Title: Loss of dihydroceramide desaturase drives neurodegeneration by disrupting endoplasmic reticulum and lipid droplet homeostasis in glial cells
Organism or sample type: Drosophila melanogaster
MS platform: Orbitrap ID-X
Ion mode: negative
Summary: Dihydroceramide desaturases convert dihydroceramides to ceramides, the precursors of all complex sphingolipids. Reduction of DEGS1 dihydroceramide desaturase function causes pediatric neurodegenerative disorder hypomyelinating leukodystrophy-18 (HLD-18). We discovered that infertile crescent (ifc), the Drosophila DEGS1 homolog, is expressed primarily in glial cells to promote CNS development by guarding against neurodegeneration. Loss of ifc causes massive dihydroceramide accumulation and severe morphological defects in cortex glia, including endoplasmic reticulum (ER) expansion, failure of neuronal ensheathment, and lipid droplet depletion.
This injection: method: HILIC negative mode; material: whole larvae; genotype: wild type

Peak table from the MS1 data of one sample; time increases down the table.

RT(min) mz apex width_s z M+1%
11.46 196.939 3.3e4 8 - -
11.46 82.030 1.7e4 5 - -
11.47 91.022 1.3e5 6 - -
11.47 350.920 1.2e4 41 - -
11.48 178.051 9.8e4 8 - -
11.48 119.025 2.9e4 12 - -
11.49 112.052 4.7e4 11 - -
11.50 114.056 4.5e4 3 - -
11.50 113.036 2.2e4 3 - -
11.51 91.030 3.0e4 3 - -
11.55 82.030 1.9e4 12 - -
11.56 91.022 1.2e5 3 - -
11.57 178.051 9.5e4 3 - -
11.57 91.030 3.2e4 16 - -
11.57 116.035 2.0e4 31 - -
11.58 101.024 1.7e4 24 - -
11.59 74.025 2.5e4 4 - -
11.60 103.040 2.7e4 9 - -
11.61 141.021 3.0e4 9 - -
11.61 116.072 2.1e4 41 - -
11.62 113.036 2.1e4 4 - -
11.63 98.025 3.8e4 59 - -
11.63 74.025 2.9e4 5 - -
11.63 96.960 2.2e4 13 - -
11.63 118.051 1.5e4 98 - -
11.67 112.052 4.6e4 5 - -
11.69 141.021 3.0e4 6 - -
11.70 87.009 1.6e4 61 - -
11.72 90.010 2.9e4 3 - -
11.74 99.020 6.6e4 3 - -
11.75 128.035 1.1e5 11 - -
11.75 88.040 9.2e4 3 1 4
11.75 103.040 2.7e4 10 - -
11.76 91.022 1.3e5 13 - -
11.76 178.051 9.9e4 15 1 4
11.76 90.010 3.0e4 15 - -
11.76 95.980 1.3e4 45 - -
11.77 130.087 5.2e4 97 - -
11.77 112.052 4.7e4 9 - -
11.77 74.025 2.7e4 3 1 3
11.78 135.045 3.4e4 4 - -
11.78 103.040 2.5e4 7 - -
11.79 114.056 5.1e4 5 - -
11.79 157.052 2.0e4 24 - -
11.80 196.939 3.8e4 5 - -
11.80 119.025 2.8e4 6 - -
11.81 113.036 2.3e4 21 - -
11.82 91.022 1.3e5 4 - -
11.83 128.035 1.0e5 4 - -
11.83 96.960 2.1e4 11 - -
11.84 83.025 4.9e4 70 - -
11.84 101.024 1.7e4 40 1 4
11.85 141.021 3.1e4 15 - -
11.86 82.030 2.0e4 6 - -
11.86 159.031 1.5e4 131 - -
11.88 91.022 1.3e5 3 - -
11.88 178.051 9.9e4 7 - -
11.90 196.939 4.1e4 4 - -
11.91 91.030 3.3e4 13 - -
11.91 74.025 2.9e4 8 - -
11.92 91.022 1.3e5 4 1 9
11.92 112.052 4.8e4 11 - -
11.94 98.025 3.4e4 3 - -
11.95 91.022 1.2e5 3 1 9
11.97 93.001 3.8e4 30 - -
11.97 103.040 2.5e4 10 - -
11.97 82.030 1.9e4 4 1 7
11.97 116.072 1.9e4 45 - -
11.97 121.041 1.8e4 4 - -
11.98 91.022 1.3e5 16 - -
11.98 196.939 4.8e4 4 - -
11.98 91.030 3.0e4 4 - -
12.00 119.025 2.8e4 7 - -
12.00 94.993 1.3e4 35 - -
12.01 178.051 9.6e4 4 - -
12.01 89.025 6.4e4 4 - -
12.01 83.025 4.4e4 3 - -
12.04 82.030 1.7e4 4 - -
12.05 188.939 4.7e4 3 - -
12.05 162.960 3.3e4 3 - -
12.05 90.010 2.8e4 20 - -
12.05 103.040 2.6e4 36 - -
12.12 196.939 1.1e5 10 - -
12.12 99.007 3.3e4 4 - -
12.13 83.025 3.8e4 4 - -
12.13 141.021 2.4e4 6 - -
12.14 128.035 9.7e4 3 - -
12.15 76.970 1.3e4 22 - -
12.16 178.051 9.5e4 32 - -
12.16 258.913 3.8e4 12 - -
12.16 218.921 2.0e4 14 - -
12.16 236.931 1.2e4 13 - -
12.17 97.041 3.1e4 5 - -
12.17 93.001 2.8e4 2 - -
12.18 173.488 1.2e4 4 - -
12.19 718.763 2.0e4 7 - -
12.20 202.953 6.6e4 5 - -
12.20 141.021 2.7e4 4 - -
12.20 367.881 1.1e5 6 1 5
12.20 293.920 2.2e4 10 - -
12.20 253.927 2.1e4 10 - -
12.20 930.692 1.5e4 6 - -
12.21 347.885 1.5e5 6 - -
12.21 440.860 1.5e5 7 - -
12.21 204.913 9.7e4 2 - -
12.21 116.960 7.7e4 2 - -
12.21 612.797 6.6e4 7 - -
12.21 112.052 4.3e4 18 - -
12.21 83.025 3.7e4 3 - -
12.21 482.872 3.2e4 5 - -
12.21 167.961 2.9e4 14 - -
12.21 408.853 2.4e4 2 - -
12.21 522.865 1.5e4 7 - -
12.21 408.883 1.4e4 5 - -
12.21 628.771 1.3e4 2 - -
12.21 352.944 1.2e4 9 - -
12.22 91.022 1.2e5 4 - -
12.22 96.988 4.9e4 14 - -
12.22 97.041 3.1e4 20 - -
12.22 168.962 1.7e4 11 - -
12.23 182.931 1.3e5 2 - -
12.23 140.978 4.6e4 13 - -
12.23 272.922 4.3e4 9 - -
12.23 824.728 3.6e4 6 1 11
12.23 482.870 3.2e4 6 - -
12.23 314.900 1.9e4 7 - -
12.23 348.387 1.3e4 6 - -
12.23 652.792 1.3e4 7 - -
12.24 202.079 1.7e5 22 - -
12.24 310.935 1.5e5 9 1 4
12.24 376.906 8.6e4 8 - -
12.24 506.832 8.2e4 6 - -
12.24 89.024 5.6e4 11 - -
12.24 416.899 5.5e4 6 1 6
12.24 546.826 3.8e4 7 - -
12.24 182.989 3.5e4 13 - -
12.24 181.009 2.8e4 11 - -
12.24 150.962 2.1e4 11 - -
12.24 401.871 1.9e4 7 1 35
12.24 286.974 1.8e4 8 - -
12.24 277.925 1.7e4 8 - -
12.24 76.970 1.7e4 21 - -
12.24 237.932 1.4e4 10 - -
12.24 256.927 1.3e4 9 - -
12.24 620.784 1.2e4 3 - -
12.24 184.968 9.4e4 12 - -
12.24 99.020 6.1e4 10 1 7
12.24 187.955 5.2e4 10 - -
12.24 408.855 5.2e4 10 1 9
12.24 375.868 5.1e4 4 - -
12.24 163.994 4.6e4 13 - -
12.24 147.963 4.6e4 12 - -
12.24 138.999 3.7e4 13 - -
12.24 628.771 3.6e4 3 1 11
12.24 135.045 3.2e4 32 - -
12.24 269.959 2.8e4 10 - -
12.24 171.960 2.7e4 11 - -
12.24 203.987 2.6e4 11 - -
12.24 562.798 2.5e4 3 - -
12.24 190.955 2.3e4 11 - -
12.24 840.702 2.1e4 6 - -
12.24 227.948 1.9e4 11 - -
12.24 246.981 1.8e4 11 - -
12.24 148.040 1.7e4 254 - -
12.24 359.891 1.6e4 8 - -
12.24 295.907 1.5e4 9 - -
12.24 408.884 1.3e4 4 - -
12.24 309.951 1.2e4 8 - -
12.25 355.872 6.8e4 6 - -
12.25 244.963 5.0e4 10 - -
12.25 522.808 4.2e4 8 1 12
12.25 734.734 1.6e4 4 - -
12.25 522.862 1.2e4 8 - -
12.27 99.006 1.2e5 2 - -
12.27 440.861 5.9e4 4 - -
12.27 506.833 3.6e4 3 - -
12.27 628.773 3.1e4 4 - -
12.27 416.899 2.7e4 3 - -
12.27 98.022 2.0e4 16 - -
12.27 856.676 1.7e4 5 - -
12.27 734.738 1.7e4 3 - -
12.28 94.981 1.8e5 2 - -
12.28 142.996 6.7e4 13 - -
12.28 522.804 4.4e4 6 - -
12.28 141.017 3.8e4 11 - -
12.28 562.800 2.5e4 4 - -
12.28 498.846 1.9e4 7 - -
12.28 750.711 1.6e4 2 - -
12.28 141.021 2.2e4 3 - -
12.29 416.842 2.0e5 8 1 6
12.29 99.006 1.2e5 8 - -
12.29 128.035 8.9e4 7 - -
12.29 284.898 5.1e4 9 - -
12.29 363.859 3.4e4 6 - -
12.29 91.030 2.9e4 42 - -
12.29 134.047 2.0e4 54 - -
12.29 82.030 1.8e4 42 - -
12.29 202.084 1.3e4 14 - -
12.30 456.835 7.3e4 7 1 6
12.30 392.880 3.9e4 9 - -
